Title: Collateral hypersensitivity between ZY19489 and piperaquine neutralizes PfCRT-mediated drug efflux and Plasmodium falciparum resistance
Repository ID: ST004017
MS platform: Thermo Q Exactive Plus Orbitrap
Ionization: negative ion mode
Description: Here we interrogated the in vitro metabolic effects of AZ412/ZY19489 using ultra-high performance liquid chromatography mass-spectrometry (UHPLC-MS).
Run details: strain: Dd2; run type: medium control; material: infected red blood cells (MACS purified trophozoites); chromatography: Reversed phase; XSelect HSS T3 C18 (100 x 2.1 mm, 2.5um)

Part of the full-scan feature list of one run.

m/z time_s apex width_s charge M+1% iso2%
450.298 1078 1.7e5 5 1 27 -
399.251 1078 1.6e5 7 1 25 -
374.178 1078 1.4e5 6 - - -
567.307 1078 1.2e5 4 - - -
467.313 1078 1.1e5 7 1 30 -
373.181 1078 1.0e5 6 - - -
566.311 1078 9.6e4 4 - - -
553.350 1078 9.5e4 5 - - -
609.322 1078 8.9e4 5 - - -
468.344 1078 8.4e4 6 - - -
541.350 1078 7.8e4 6 - - -
484.340 1078 7.4e4 6 1 49 -
429.278 1078 7.2e4 8 - - -
520.292 1078 7.2e4 5 - - -
413.315 1078 6.8e4 5 - - -
439.319 1078 2.0e5 7 - - -
522.355 1078 1.2e5 6 1 30 -
494.324 1078 9.9e4 5 1 33 -
471.344 1078 9.3e4 6 - - -
254.134 1078 8.1e4 5 - - -
327.193 1079 1.1e5 31 - - -
402.176 1079 1.1e5 7 - - -
370.076 1079 8.2e4 5 - - -
309.088 1079 7.3e4 5 - - -
457.329 1080 6.4e5 5 1 26 -
566.455 1080 1.3e5 9 1 36 -
257.151 1080 9.4e4 8 - - -
334.174 1080 7.9e4 9 - - -
331.179 1080 7.2e4 13 - - -
526.386 1080 7.0e4 7 - - -
256.119 1081 3.0e5 6 1 14 -
423.287 1081 2.0e5 4 1 21 -
307.239 1081 1.1e5 7 1 22 -
636.497 1081 9.3e4 5 - - -
294.244 1082 8.9e4 7 - - -
409.344 1082 7.8e4 7 - - -
266.153 1082 6.9e4 7 - - -
296.260 1082 1.3e5 7 1 19 -
339.302 1082 9.6e4 10 1 20 -
507.345 1083 2.2e5 7 1 32 -
469.365 1083 1.6e5 9 1 24 -
306.193 1083 1.1e5 21 - - -
375.279 1083 1.0e5 9 1 21 33
445.321 1083 9.4e4 7 1 24 31
465.298 1083 7.4e4 12 1 27 -
275.075 1084 1.2e5 6 - - -
499.304 1084 5.6e5 6 1 27 4
398.032 1084 2.5e5 6 1 9 -
403.297 1084 9.5e4 7 1 28 -
254.104 1084 8.5e4 6 - - -
334.180 1085 2.9e5 14 1 17 31
316.169 1086 2.0e5 8 1 22 34
335.147 1086 1.0e5 6 - - -
306.148 1086 9.6e4 8 - - -
318.156 1086 6.5e4 6 - - -
264.161 1086 3.1e5 6 1 15 -
324.182 1086 2.1e5 8 1 20 -
321.154 1086 1.4e5 5 1 15 -
286.130 1086 1.3e5 6 - - -
347.181 1086 9.7e4 6 - - -
277.169 1086 9.2e4 13 - - -
326.215 1086 8.8e4 7 - - -
369.226 1086 7.6e4 7 - - -
427.355 1086 7.0e4 8 - - -
301.177 1086 6.9e4 6 - - -
276.182 1086 6.9e4 8 - - -
284.151 1087 1.8e5 18 1 16 -
356.281 1087 9.4e4 7 - - -
290.153 1087 8.5e4 6 - - -
271.019 1087 8.0e4 4 - - -
293.115 1088 2.5e5 5 1 15 -
509.360 1088 1.7e5 6 1 27 -
290.117 1088 1.2e5 8 - - -
373.235 1088 1.1e5 10 1 18 -
271.130 1088 1.0e5 5 - - -
318.185 1089 4.3e5 6 1 19 33
252.088 1090 2.1e5 5 - - -
284.114 1090 1.1e5 6 - - -
300.146 1090 1.0e5 42 - - -
361.263 1091 1.9e5 8 1 22 37
293.140 1091 1.6e5 8 1 18 -
258.127 1091 1.0e5 5 - - -
278.161 1092 7.4e4 7 - - -
282.244 1092 2.6e5 7 1 19 -
318.148 1092 1.3e5 7 - - -
353.281 1093 6.0e5 7 1 21 -
343.261 1093 3.9e5 11 - - -
273.135 1093 6.5e4 9 - - -
405.283 1094 4.7e5 5 1 13 37
328.286 1094 8.3e4 7 - - -
376.159 1094 8.3e4 4 - - -
320.164 1094 7.0e4 23 - - -
301.213 1095 2.7e5 13 1 18 -
338.161 1095 7.3e4 16 - - -
253.164 1095 6.6e4 20 - - -
316.177 1095 4.1e5 6 1 22 -
326.234 1095 2.0e5 6 1 23 -
360.240 1095 2.0e5 14 1 22 -
310.239 1095 1.7e5 5 1 18 -
291.171 1095 1.1e5 6 - - -
529.422 1095 1.0e5 5 - - -
344.264 1095 7.6e4 11 - - -
531.438 1095 6.5e4 6 - - -
443.386 1096 3.0e5 6 1 27 -
370.224 1096 2.2e5 6 1 19 -
359.256 1096 2.1e5 23 1 21 -
336.195 1096 1.6e5 7 - - -
567.475 1096 1.4e5 5 1 41 -
517.422 1096 1.2e5 4 1 29 -
541.422 1096 1.2e5 4 1 33 -
254.104 1096 1.1e5 6 - - -
527.407 1096 1.1e5 6 1 31 -
457.365 1096 8.6e4 6 - - -
581.454 1096 7.8e4 5 - - -
583.470 1096 7.2e4 8 - - -
461.287 1096 6.8e4 5 - - -
462.283 1096 6.6e4 5 - - -
366.263 1096 4.7e5 7 1 22 9
380.248 1096 2.0e5 6 1 19 -
511.412 1096 1.9e5 5 1 35 -
404.300 1096 1.4e5 6 1 28 -
591.508 1096 1.4e5 5 1 37 -
543.438 1096 1.2e5 5 - - -
388.292 1096 1.2e5 6 - - -
418.276 1096 1.1e5 5 - - -
320.236 1096 1.1e5 6 - - -
318.192 1096 1.0e5 9 - - -
344.281 1096 1.0e5 6 - - -
269.151 1096 1.0e5 8 - - -
340.249 1096 9.1e4 7 - - -
417.280 1096 8.7e4 5 - - -
458.349 1096 8.3e4 6 - - -
330.265 1096 8.1e4 6 - - -
252.197 1096 7.2e4 7 - - -
499.448 1096 7.0e4 6 - - -
403.303 1096 7.0e4 5 - - -
314.270 1096 6.6e4 12 - - -
317.208 1097 2.8e5 6 1 21 -
257.187 1097 1.7e5 13 - - -
542.454 1097 1.2e5 5 - - -
316.249 1098 6.7e4 9 - - -
351.033 1098 4.1e5 5 1 18 -
497.433 1098 2.7e5 7 1 29 -
527.443 1098 2.1e5 5 1 31 -
485.360 1098 9.7e4 4 - - -
319.138 1098 7.3e4 5 - - -
352.247 1098 6.9e4 11 - - -
485.324 1099 3.8e5 5 1 29 -
348.201 1099 3.8e5 6 1 11 -
428.313 1099 2.7e5 8 1 27 -
278.153 1099 2.0e5 6 1 16 29
485.287 1099 2.0e5 6 1 23 -
447.298 1099 1.9e5 4 1 19 -
466.329 1099 1.9e5 4 1 26 -
347.204 1099 1.8e5 5 - - -
404.227 1099 1.4e5 6 - - -
376.157 1099 1.3e5 7 - - -
375.160 1099 1.0e5 8 - - -
508.412 1099 9.9e4 6 1 32 -
541.386 1099 9.6e4 4 - - -
553.459 1099 8.8e4 5 - - -
321.153 1099 8.7e4 6 - - -
432.219 1099 7.3e4 6 - - -
419.167 1099 6.5e4 7 - - -
347.168 1099 4.5e5 8 1 11 24
541.350 1099 2.3e5 6 1 32 -
259.122 1099 1.7e5 8 - - -
522.355 1099 1.5e5 5 1 36 -
471.344 1099 1.1e5 5 - - -
427.318 1099 9.7e4 8 - - -
403.231 1099 7.4e4 6 - - -
439.282 1099 6.9e4 5 - - -
264.137 1100 1.4e5 8 - - -
471.308 1100 1.2e5 6 1 30 -
255.124 1101 7.5e4 11 - - -
484.303 1101 2.6e5 5 1 24 -
465.309 1101 1.0e5 5 - - -
371.060 1101 9.5e4 5 - - -
383.292 1101 9.3e4 37 1 23 -
420.164 1101 6.5e4 8 - - -
351.266 1102 5.0e5 6 1 22 -
347.181 1102 1.4e5 6 - - -
565.459 1102 1.4e5 11 1 34 -
295.155 1102 1.1e5 8 - - -
299.271 1102 3.4e5 7 1 22 -
316.169 1102 2.1e5 7 1 19 29
345.276 1102 1.2e5 8 - - -
348.159 1102 1.2e5 7 - - -
335.248 1102 7.9e4 6 - - -
329.170 1103 9.1e4 5 - - -
299.234 1104 1.3e5 7 - - -
331.186 1104 6.9e4 5 - - -
316.213 1105 3.3e5 11 1 17 -
287.198 1105 1.6e5 7 - - -
282.135 1105 1.4e5 17 - - -
323.162 1105 8.7e4 7 - - -
322.166 1105 6.7e4 32 - - -
468.309 1105 3.3e5 5 1 23 -
297.182 1105 1.6e5 11 - - -
256.228 1105 9.9e4 7 - - -
298.943 1106 5.3e5 4 - - -
533.394 1106 9.2e4 6 1 36 -
526.423 1106 7.8e4 5 - - -
507.344 1106 3.5e5 6 1 27 -
480.345 1106 2.6e5 5 1 28 -
539.334 1106 1.5e5 6 1 35 -
427.355 1106 1.2e5 8 1 29 -
455.313 1107 5.6e5 6 1 24 17
360.162 1107 5.5e5 6 1 12 8
525.355 1107 5.5e5 6 1 28 -
450.298 1107 5.3e5 6 1 25 -
359.166 1107 4.3e5 6 1 11 16
284.151 1107 4.0e5 6 1 13 -
449.303 1107 2.7e5 5 1 25 49
469.293 1107 2.7e5 6 1 27 -
330.177 1107 2.3e5 8 - - -
540.366 1107 1.9e5 5 1 31 -
473.324 1107 1.8e5 6 1 29 -
524.371 1107 1.6e5 12 1 31 -
566.454 1107 1.5e5 5 1 34 -
385.271 1107 1.4e5 8 1 22 -
457.329 1107 1.3e5 8 1 30 -
452.314 1107 1.2e5 5 1 46 -
497.324 1107 1.2e5 5 - - -
484.339 1107 1.1e5 6 - - -
499.303 1107 1.1e5 6 - - -
511.412 1107 1.0e5 6 - - -
495.308 1107 1.0e5 6 - - -
358.170 1107 1.0e5 5 - - -
522.392 1107 9.9e4 5 - - -
386.255 1107 9.8e4 8 - - -
454.329 1107 8.3e4 6 - - -
252.137 1107 7.6e4 11 - - -
552.402 1107 7.4e4 5 - - -
415.210 1107 7.3e4 6 - - -
459.308 1107 7.2e4 6 - - -
330.172 1107 7.0e4 6 - - -
508.340 1107 6.7e4 6 - - -
567.308 1107 6.6e4 2 - - -
456.308 1108 4.5e5 5 1 21 -
262.122 1108 1.8e5 6 - - -
400.235 1108 1.5e5 8 1 22 -
610.318 1108 1.3e5 4 - - -
284.104 1108 1.1e5 6 - - -
493.329 1108 9.4e4 8 - - -
553.350 1108 9.0e4 6 - - -
413.313 1108 7.0e4 6 - - -
452.266 1108 5.8e5 5 1 27 -
308.148 1108 5.4e5 8 1 15 -
523.339 1108 3.1e5 10 1 26 -
403.173 1108 2.6e5 6 - - -
424.092 1108 2.5e5 7 1 16 -
404.169 1108 2.4e5 6 - - -
485.324 1108 1.9e5 5 1 23 -
470.324 1108 1.7e5 5 1 23 -
511.339 1108 1.6e5 6 - - -
537.355 1108 1.4e5 6 1 21 -
324.122 1108 1.4e5 6 - - -
485.341 1108 1.4e5 5 1 26 -
374.178 1108 1.4e5 6 - - -
529.349 1108 1.3e5 6 1 24 -
526.386 1108 1.2e5 6 1 33 -
611.314 1108 1.2e5 4 1 28 -
509.324 1108 1.1e5 8 1 25 -
527.371 1108 1.1e5 7 - - -
482.360 1108 9.5e4 5 - - -
284.269 1108 8.8e4 6 - - -
402.177 1108 8.3e4 6 - - -
481.292 1108 8.1e4 7 - - -
761.618 1108 7.9e4 4 1 53 -
558.420 1108 7.7e4 6 1 39 -
499.339 1108 6.5e4 9 - - -
338.271 1109 4.9e5 6 1 20 -
495.345 1109 4.3e5 6 1 25 -
434.303 1109 2.5e5 7 1 26 -
252.124 1109 1.8e5 11 - - -
509.360 1109 1.7e5 8 1 25 -
373.181 1109 1.1e5 6 - - -
538.387 1109 1.1e5 7 1 37 -
538.350 1109 9.1e4 7 - - -
483.308 1109 7.7e4 8 - - -
497.360 1109 1.1e5 11 1 35 -
303.193 1109 8.9e4 22 - - -
399.360 1110 1.1e5 7 - - -
489.295 1110 1.1e5 5 - - -
267.172 1111 2.3e5 7 1 17 -
481.329 1111 1.7e5 7 1 25 -
387.323 1111 6.9e4 9 - - -
352.286 1111 6.6e4 7 - - -
356.187 1111 6.5e4 5 - - -
274.166 1111 6.1e5 7 1 13 -
441.334 1111 4.0e5 6 1 25 -
345.189 1111 3.3e5 6 - - -
483.345 1111 1.8e5 6 1 22 -
285.182 1111 1.5e5 13 - - -
364.196 1111 1.4e5 5 - - -
340.177 1111 1.1e5 37 - - -
364.160 1111 9.5e4 5 - - -
455.350 1112 1.7e5 6 1 28 -
363.200 1112 7.6e4 5 - - -
384.276 1112 6.6e4 5 - - -
555.330 1112 1.2e5 4 - - -
356.281 1112 1.1e5 5 - - -
260.187 1112 8.2e4 7 - - -
278.153 1113 2.7e5 6 1 12 32
260.151 1113 1.8e5 10 - - -
362.198 1113 1.6e5 7 - - -
321.182 1113 1.4e5 9 - - -
326.162 1113 1.1e5 11 - - -
304.169 1113 1.0e5 9 - - -
555.366 1113 8.8e4 5 - - -
539.371 1113 7.1e4 8 - - -
499.449 1113 6.5e4 5 - - -
402.212 1114 3.7e5 5 1 17 -
401.215 1114 2.0e5 4 - - -
593.382 1114 1.8e5 4 1 34 -
328.286 1114 1.7e5 6 1 21 -
250.158 1114 1.5e5 4 - - -
271.167 1114 1.1e5 6 - - -
375.279 1114 9.9e4 5 - - -
406.280 1114 9.4e4 6 - - -
292.156 1114 8.7e4 10 - - -
264.124 1114 7.0e4 11 - - -
339.193 1114 6.7e4 7 - - -
324.255 1114 6.6e4 11 - - -
359.183 1114 6.6e4 5 - - -
453.443 1114 2.2e5 8 1 29 -
331.180 1114 2.0e5 5 - - -
306.184 1114 1.4e5 5 - - -
264.138 1114 1.0e5 6 - - -
293.140 1114 9.2e4 16 - - -
282.148 1114 6.9e4 5 - - -
252.197 1115 2.5e5 5 1 16 -
333.196 1115 2.3e5 6 - - -
481.310 1115 1.6e5 4 1 34 -
348.182 1115 1.4e5 7 - - -
290.134 1115 1.0e5 5 - - -
307.239 1115 9.6e4 5 - - -
525.409 1115 9.3e4 4 - - -
312.146 1115 9.0e4 5 - - -
277.169 1115 8.8e4 5 - - -
320.151 1115 8.5e4 7 - - -
321.195 1115 7.3e4 6 - - -
280.133 1115 7.1e4 4 - - -
334.233 1115 7.1e4 4 - - -
302.153 1115 7.0e4 6 - - -
335.193 1115 6.8e4 5 - - -
277.133 1115 1.6e5 4 - - -
358.278 1115 1.4e5 5 - - -
468.309 1115 1.3e5 5 - - -
340.286 1115 1.2e5 5 - - -
327.266 1115 9.8e4 10 - - -
451.319 1115 9.8e4 6 - - -
342.265 1115 9.7e4 5 - - -
322.166 1115 6.9e4 23 - - -
304.177 1116 2.7e5 7 1 17 -
452.314 1116 8.8e4 5 - - -
251.166 1116 8.6e4 4 - - -
536.371 1116 8.5e4 7 - - -
301.177 1117 4.7e5 5 1 16 -
353.281 1117 4.2e5 17 1 20 -
345.196 1117 3.0e5 5 1 15 28
348.219 1117 1.4e5 7 - - -
293.188 1117 1.4e5 7 - - -
314.161 1117 1.4e5 17 - - -
385.182 1117 1.2e5 7 - - -
386.178 1117 1.1e5 6 - - -
535.318 1117 9.2e4 5 - - -
297.959 1117 7.6e4 4 - - -
251.177 1117 2.5e5 6 1 16 -
344.167 1117 1.8e5 8 - - -
281.140 1117 1.5e5 5 - - -
343.171 1117 1.3e5 8 - - -
520.376 1117 8.9e4 5 - - -
257.140 1117 7.9e4 6 - - -
313.178 1117 7.3e4 5 - - -
534.322 1117 7.0e4 5 - - -
421.308 1118 2.4e5 5 1 28 -
354.266 1120 2.7e5 12 1 20 12
267.208 1120 2.4e5 6 1 17 -
383.292 1120 1.0e5 33 - - -
296.223 1120 7.3e4 11 - - -
352.177 1120 3.5e5 6 1 22 -
298.167 1120 2.9e5 10 1 20 -
372.251 1120 1.7e5 6 1 17 -
439.318 1120 1.3e5 10 1 21 -
276.161 1120 1.3e5 6 - - -
438.287 1120 1.2e5 5 - - -
337.250 1120 7.4e4 15 - - -
351.266 1121 5.0e5 6 1 21 -
453.298 1121 4.2e5 5 1 23 -
454.329 1121 1.7e5 5 1 25 -
312.230 1121 1.5e5 6 - - -
317.200 1121 1.3e5 6 - - -
324.146 1121 1.2e5 6 - - -
269.089 1121 8.3e4 16 - - -
453.334 1121 7.3e4 12 - - -
333.154 1121 2.3e5 5 - - -
334.185 1121 1.4e5 12 - - -
454.282 1121 9.3e4 4 - - -
